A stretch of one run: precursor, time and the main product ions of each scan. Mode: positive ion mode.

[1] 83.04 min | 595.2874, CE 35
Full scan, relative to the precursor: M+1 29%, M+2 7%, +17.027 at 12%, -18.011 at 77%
577.213=100% 586.032=23% 335.249=21% 505.135=11% 576.246=10% 559.395=8% 541.986=6% 367.394=5% 545.390=5% 407.193=5% 544.601=5% 379.377=5% 409.125=4% 463.299=4% 368.379=4% 412.034=4% 279.212=4% 528.397=4% 471.399=4% 336.227=3% 393.306=3% 550.955=3%

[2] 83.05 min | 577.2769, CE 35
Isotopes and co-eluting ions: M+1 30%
559.330=100% 335.352=88% 317.380=16% 415.438=11% 423.496=4%

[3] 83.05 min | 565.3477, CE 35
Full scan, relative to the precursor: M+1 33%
384.251=100% 356.194=5% 254.182=3% 366.385=3%

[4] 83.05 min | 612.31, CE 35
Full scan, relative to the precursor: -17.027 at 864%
595.239=100% 593.457=66% 594.428=42% 541.876=31% 577.095=30% 357.233=20% 570.083=20% 537.427=19% 546.838=18% 355.097=17% 514.711=16% 427.274=16% 566.393=14% 567.967=14% 496.377=11% 445.825=11% 550.250=11% 523.895=11% 358.370=10% 509.261=10% 551.535=10% 410.654=9% 584.624=9% 359.371=9% 318.755=9% 409.252=9% 285.310=9% 401.335=9% 437.448=9% 454.378=9% 431.240=8% 458.363=8% 557.653=7% 568.588=7% 545.514=7% 513.382=7%

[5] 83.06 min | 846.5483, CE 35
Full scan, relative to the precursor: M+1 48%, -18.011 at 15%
829.430=100% 828.408=97% 728.541=78% 803.486=60% 820.243=51% 800.893=50% 397.988=41% 579.394=38% 590.317=36% 812.444=34% 810.521=32% 717.043=26% 801.515=24% 707.544=24% 591.348=23% 814.661=22% 795.436=20% 540.226=19% 746.488=18% 459.211=15% 813.580=13% 352.391=13% 332.247=12% 444.501=12% 802.445=12% 339.402=11% 605.464=11% 796.568=11% 601.883=11% 789.344=10% 830.045=9% 794.494=7% 747.517=6% 840.326=6% 653.701=5%

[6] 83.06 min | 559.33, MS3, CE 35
335.287=100% 299.313=12% 417.879=9% 405.503=8% 317.366=6% 261.179=5% 281.307=4% 415.315=4% 243.247=4% 423.107=3% 187.324=3%

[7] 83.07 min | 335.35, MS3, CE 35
317.299=100% 243.269=29% 261.175=26% 172.929=14% 146.864=12% 175.242=12% 187.096=9% 159.032=8% 219.255=8% 291.400=7% 245.242=6% 242.654=6% 133.131=6% 299.342=6% 197.203=6% 279.335=5% 213.157=4% 119.164=4% 145.153=4% 161.192=4% 289.204=3% 135.339=3% 127.070=3%

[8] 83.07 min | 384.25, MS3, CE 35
356.209=100% 366.195=26% 254.203=20% 338.946=12% 237.229=11% 272.260=8%

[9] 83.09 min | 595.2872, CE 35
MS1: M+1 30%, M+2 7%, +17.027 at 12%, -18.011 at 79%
577.254=100% 335.315=66% 576.544=13% 403.036=11% 560.097=9% 559.135=9% 507.302=8% 585.915=7% 475.258=6% 353.397=6% 515.917=5% 454.971=5% 544.714=4% 564.604=4% 269.293=4% 454.221=4% 263.119=3% 211.053=3% 537.876=3% 409.434=3% 504.247=3% 465.130=3% 476.103=3%

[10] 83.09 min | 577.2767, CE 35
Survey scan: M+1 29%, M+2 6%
559.338=100% 335.292=79% 317.272=18% 415.322=12% 567.781=4% 243.217=3%

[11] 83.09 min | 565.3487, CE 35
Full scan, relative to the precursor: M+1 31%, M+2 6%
384.159=100% 356.244=10% 547.419=3%

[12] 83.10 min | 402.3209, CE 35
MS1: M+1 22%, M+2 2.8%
384.348=100% 366.309=6%

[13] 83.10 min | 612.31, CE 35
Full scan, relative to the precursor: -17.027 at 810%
594.105=100% 595.181=62% 577.262=20% 550.165=16% 582.572=14% 570.150=13% 520.463=12% 277.151=11% 568.557=10% 538.271=9% 583.286=8% 494.603=8% 246.132=8% 424.823=8% 551.462=7% 425.497=7% 313.256=7% 548.101=6% 519.462=6% 205.181=6% 477.374=6% 367.430=6% 305.944=6% 478.098=6% 499.863=5% 499.070=5% 187.130=5% 536.747=5% 589.683=5% 248.929=5% 295.145=5% 483.189=5% 563.537=4% 397.199=4% 598.484=4% 481.526=4%

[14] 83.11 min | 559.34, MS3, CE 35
335.229=100% 317.295=16% 243.212=6% 541.599=5% 298.949=5% 415.353=4% 275.511=3% 261.261=3%

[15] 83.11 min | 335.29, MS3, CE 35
317.390=100% 261.137=47% 243.328=35% 159.228=14% 299.188=13% 173.006=12% 291.391=9% 201.184=6% 259.165=6% 147.017=5% 135.157=5% 197.021=4% 307.208=4% 235.170=4% 155.054=4% 133.030=3% 241.438=3%

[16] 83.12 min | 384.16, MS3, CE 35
356.122=100% 254.339=37% 366.180=30% 338.644=13% 272.291=6% 237.179=5%

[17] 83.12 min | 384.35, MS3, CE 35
366.396=100% 338.432=22% 320.455=10%

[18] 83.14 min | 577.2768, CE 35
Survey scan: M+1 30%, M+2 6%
559.219=100% 335.311=82% 317.299=18% 415.257=13% 299.218=5% 261.270=4%

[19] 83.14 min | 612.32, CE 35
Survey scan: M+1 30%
576.545=100% 593.473=76% 519.659=55% 577.499=55% 595.410=50% 465.333=42% 594.553=42% 540.747=39% 562.563=39% 355.411=37% 558.470=32% 568.970=25% 586.697=23% 357.269=19% 323.156=19% 506.206=19% 549.250=18% 242.288=16% 480.333=16% 489.410=15% 536.291=13% 518.444=12% 566.011=12% 399.273=12% 305.916=11% 479.461=10% 409.458=9% 522.587=9% 419.486=8% 513.341=8% 500.160=8% 249.070=7% 531.455=7% 583.256=6% 208.017=6% 597.778=6%

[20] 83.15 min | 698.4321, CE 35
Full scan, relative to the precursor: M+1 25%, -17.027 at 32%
357.222=100% 679.909=78% 518.793=47% 535.400=27% 598.570=19% 329.099=18% 382.053=15% 603.435=13% 563.222=13% 639.168=12% 419.097=12% 371.417=12% 634.084=11% 261.226=10% 635.908=10% 577.178=10% 530.304=10% 403.450=10% 661.710=9% 584.180=8% 582.495=8% 651.872=8% 605.319=8% 565.475=8% 358.281=8% 663.549=7% 633.466=7% 489.302=7% 526.337=6% 517.026=6% 548.471=6% 477.450=6% 674.812=6% 627.582=6% 653.253=6% 619.079=5%

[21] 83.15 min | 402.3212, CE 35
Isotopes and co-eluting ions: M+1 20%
384.356=100% 366.337=6%

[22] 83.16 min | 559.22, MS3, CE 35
335.334=100% 317.293=19% 299.111=6% 243.383=6% 261.090=5%

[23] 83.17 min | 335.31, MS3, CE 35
317.367=100% 243.298=56% 261.207=53% 299.274=23% 159.082=9% 215.188=9% 133.064=7% 245.219=7% 177.200=7% 271.473=7% 145.107=6% 187.154=6% 163.278=5% 247.218=5% 199.268=5% 173.161=4% 225.042=4% 277.245=4% 281.373=4% 128.975=3% 146.821=3% 150.986=3%

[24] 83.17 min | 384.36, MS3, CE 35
366.455=100% 338.329=23% 320.594=6%

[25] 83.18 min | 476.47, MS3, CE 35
417.387=100% 280.942=5% 458.403=3%

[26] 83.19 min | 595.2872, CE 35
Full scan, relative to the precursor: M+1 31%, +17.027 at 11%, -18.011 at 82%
577.645=100% 578.346=71% 335.323=29% 518.379=23% 529.658=22% 525.185=20% 547.585=19% 587.045=16% 559.181=16% 336.385=14% 560.230=13% 537.614=12% 588.112=12% 270.334=11% 392.479=11% 506.551=11% 244.169=11% 539.649=10% 451.490=10% 422.965=10% 528.732=9% 466.996=8% 442.268=8% 185.017=8% 393.442=7% 503.439=7% 545.385=6% 524.453=6% 394.145=5% 303.354=5% 287.274=5% 341.411=4% 449.508=4% 219.777=4% 480.949=4% 493.151=4%

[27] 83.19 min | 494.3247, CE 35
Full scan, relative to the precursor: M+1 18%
476.383=100% 183.981=14%

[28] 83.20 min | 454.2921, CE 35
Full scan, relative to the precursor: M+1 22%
313.380=100% 436.202=8%

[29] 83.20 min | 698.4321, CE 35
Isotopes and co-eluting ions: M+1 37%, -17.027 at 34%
357.287=100% 680.471=89% 640.568=74% 662.557=52% 593.514=45% 521.572=41% 670.649=34% 447.351=34% 574.377=33% 513.413=26% 565.491=24% 568.105=22% 249.158=21% 558.539=20% 609.606=20% 539.400=20% 645.333=20% 338.389=18% 582.705=15% 669.454=15% 295.932=14% 638.518=14% 553.490=14% 550.773=13% 577.522=12% 497.447=11% 465.122=10% 336.959=10% 371.167=9% 580.376=9% 557.805=8% 453.305=8% 518.566=6% 438.434=6%

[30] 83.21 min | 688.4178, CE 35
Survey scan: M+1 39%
670.025=100% 575.530=71% 617.944=47% 557.630=45% 330.349=44% 444.129=39% 525.434=36% 638.831=36% 418.294=34% 345.324=34% 567.618=32% 442.249=30% 632.143=29% 550.604=28% 279.880=23% 598.513=22% 469.482=20% 505.708=19% 355.262=17% 601.443=15% 380.405=14% 660.432=12% 613.056=12% 297.121=12% 449.233=11% 537.221=10% 613.965=9%

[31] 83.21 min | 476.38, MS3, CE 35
417.299=100% 281.138=5%

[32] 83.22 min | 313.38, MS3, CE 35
257.288=100% 239.078=52% 109.024=23% 123.087=19% 221.070=13% 94.952=10% 137.109=9% 96.975=7% 165.189=5% 125.068=5% 151.041=5% 201.215=4% 102.839=3%

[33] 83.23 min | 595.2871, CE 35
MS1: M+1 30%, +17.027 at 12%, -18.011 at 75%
577.296=100% 578.335=59% 336.348=54% 335.248=47% 506.409=17% 547.537=15% 440.365=12% 535.197=12% 243.256=9% 559.379=9% 492.711=9% 560.336=8% 260.923=8% 358.208=8% 531.381=8% 543.119=8% 482.235=8% 587.570=7% 382.953=7% 588.211=6% 337.215=6% 394.961=6% 439.371=6% 442.693=6% 260.186=5% 435.290=5% 561.182=5% 540.441=5% 503.449=5% 430.033=5% 354.413=5% 530.490=5% 409.247=4% 555.489=4% 507.446=4% 550.167=4%

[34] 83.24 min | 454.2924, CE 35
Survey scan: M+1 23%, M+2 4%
313.277=100% 436.360=6%

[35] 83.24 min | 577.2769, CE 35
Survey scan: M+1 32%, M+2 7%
335.295=100% 559.309=75% 560.293=35% 336.376=31% 317.257=26% 415.283=20% 243.222=13% 261.237=13% 423.283=8% 416.344=6% 318.364=6% 244.218=5% 299.219=4%

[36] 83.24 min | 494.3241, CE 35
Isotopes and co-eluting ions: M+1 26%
476.372=100% 184.084=15%

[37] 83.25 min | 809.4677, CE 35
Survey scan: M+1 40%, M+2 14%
790.493=100% 791.663=74% 750.805=56% 735.828=51% 701.697=47% 708.746=33% 772.585=33% 498.431=28% 685.326=27% 693.793=27% 786.313=25% 763.024=24% 703.626=22% 549.479=19% 490.429=19% 380.979=18% 774.331=16% 667.519=16% 764.534=15% 748.725=15% 773.694=15% 771.252=14% 255.108=13% 694.398=12% 690.370=12% 337.157=12% 377.120=12% 793.493=11% 620.641=11% 307.364=11% 623.696=10% 653.075=9% 697.888=8% 682.262=8% 446.219=8% 475.219=8%

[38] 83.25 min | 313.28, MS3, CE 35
257.287=100% 238.995=61% 95.026=27% 109.116=25% 122.986=24% 137.015=14% 221.170=14% 96.961=7% 138.977=7% 151.009=5% 145.194=5% 201.270=4% 108.479=4% 179.362=3% 124.909=3% 169.161=3%

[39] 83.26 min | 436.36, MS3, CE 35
393.291=100% 419.843=17% 379.328=11% 387.964=10% 282.283=9% 408.003=7% 324.387=7% 398.891=6% 421.125=5%

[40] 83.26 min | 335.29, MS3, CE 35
317.341=100% 261.176=75% 243.329=30% 299.262=22% 161.169=13% 146.968=11% 257.290=11% 126.896=9% 305.406=9% 279.292=8% 187.040=8% 185.021=8% 135.082=7% 159.040=6% 173.024=6% 291.332=5% 175.079=5% 281.428=5% 227.238=4% 271.227=4% 293.226=4% 149.160=4% 144.970=3%

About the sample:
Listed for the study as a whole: food metagenome, blank sample
MS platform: LTQ-FT (Thermo Fisher Scientific)
Sample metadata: organism: food metagenome; food: Natto
Data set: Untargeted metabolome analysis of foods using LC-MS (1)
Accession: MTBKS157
